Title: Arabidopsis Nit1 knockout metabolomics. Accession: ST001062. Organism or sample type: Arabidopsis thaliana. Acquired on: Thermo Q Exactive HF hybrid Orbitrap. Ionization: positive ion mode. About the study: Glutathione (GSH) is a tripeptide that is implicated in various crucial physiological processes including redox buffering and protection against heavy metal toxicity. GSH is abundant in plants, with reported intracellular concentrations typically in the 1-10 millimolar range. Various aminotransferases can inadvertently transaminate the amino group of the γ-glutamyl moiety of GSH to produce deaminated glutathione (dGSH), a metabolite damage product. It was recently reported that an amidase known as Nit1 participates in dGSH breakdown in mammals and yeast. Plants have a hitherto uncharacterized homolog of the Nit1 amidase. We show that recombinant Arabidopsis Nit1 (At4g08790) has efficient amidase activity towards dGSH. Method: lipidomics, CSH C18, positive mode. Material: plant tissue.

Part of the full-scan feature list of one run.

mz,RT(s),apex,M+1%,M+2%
558.5594,481,7.2e5,46,-
581.6363,481,4.0e5,53,-
738.6994,481,3.5e5,60,-
719.5809,481,3.4e5,72,-
722.6461,481,4.5e5,58,-
623.6823,482,1.1e6,42,-
867.6485,482,6.5e5,79,-
862.6936,482,2.0e6,52,17
784.6618,482,1.1e6,61,18
130.1618,482,3.5e5,-,-
409.3835,483,5.6e5,32,-
492.4055,483,3.6e5,21,-
715.5472,484,1.2e6,-,-
350.2549,484,7.4e5,-,-
872.5779,484,3.4e5,-,-
818.6881,484,3.8e6,56,17
819.6271,484,2.8e6,66,20
663.5335,484,2.3e6,49,16
160.6479,484,1.2e6,-,-
151.8888,484,7.9e5,-,-
151.8927,484,4.8e5,-,-
712.6820,484,4.5e5,-,-
152.1396,484,3.6e5,-,-
425.3782,484,3.3e5,-,-
383.3677,485,1.7e6,32,-
823.6436,485,1.2e6,61,-
883.0372,485,1.0e6,94,-
669.6155,485,1.0e6,-,-
160.6522,485,7.9e5,-,-
197.0810,485,6.4e5,-,-
160.8988,485,5.0e5,-,-
161.8867,485,4.3e5,-,-
160.9030,485,3.3e5,-,-
716.5517,485,5.5e5,24,-
194.1212,485,3.5e5,-,-
830.6872,485,3.3e5,42,-
135.0840,485,3.3e5,-,-
845.7067,485,3.3e5,-,-
705.5185,486,1.0e6,42,33
844.7042,487,3.3e5,-,-
925.7112,487,4.0e5,57,-
749.6247,488,6.6e5,50,-
849.6603,488,5.3e5,44,-
214.0743,488,5.2e5,-,-
308.2079,488,3.4e5,-,-
214.1092,488,3.3e5,-,-
214.1021,489,1.2e6,-,-
226.9517,490,6.7e5,-,-
216.9231,490,6.5e5,-,-
708.6299,490,3.7e5,55,-
547.5098,491,7.3e5,40,-
317.1154,491,5.4e5,-,-
413.2670,491,2.7e6,26,2
716.6530,491,2.3e6,46,14
703.6016,491,3.2e5,49,-
150.0270,492,2.7e6,-,-
214.1020,492,1.2e6,-,-
279.1740,492,3.3e5,-,-
130.1616,492,3.9e5,-,-
769.4874,493,3.4e5,64,-
966.2645,493,3.2e5,77,67
784.5500,494,4.0e5,56,-
846.2945,494,4.3e5,83,71
644.5991,494,3.8e5,53,-
720.6522,494,3.5e5,65,-
279.1454,494,3.3e5,-,-
338.3422,495,3.6e5,-,-
779.0250,495,3.4e5,-,-
149.0206,495,5.8e5,-,-
765.0102,495,5.3e5,95,-
597.4889,495,3.8e6,51,-
599.5037,495,9.4e5,37,-
595.4714,495,8.2e5,42,-
551.5044,495,3.4e5,-,-
615.5358,496,9.6e5,-,-
399.3903,496,6.1e5,-,-
694.6359,496,5.6e5,32,-
853.6334,496,3.2e5,-,-
236.1680,496,2.0e6,-,-
401.2903,496,1.4e6,28,-
835.7138,496,9.4e5,-,-
214.1479,497,3.6e5,-,-
682.6225,497,4.0e5,-,-
214.0709,497,3.5e5,-,-
268.2189,498,1.5e6,-,-
214.0317,498,4.3e5,-,-
425.3785,498,2.3e6,34,-
663.6089,498,1.3e6,51,15
699.6491,498,9.4e5,31,-
878.6624,498,8.4e5,48,-
768.7234,498,7.6e5,52,-
231.2110,498,6.8e5,-,-
444.3757,498,6.5e5,-,-
812.5807,498,6.2e5,21,-
457.3837,498,5.6e5,40,-
883.0375,498,5.4e5,78,-
492.4055,498,4.2e5,-,-
663.4547,498,3.6e5,-,-
699.5962,498,3.6e5,57,-
553.4413,498,3.9e6,40,7
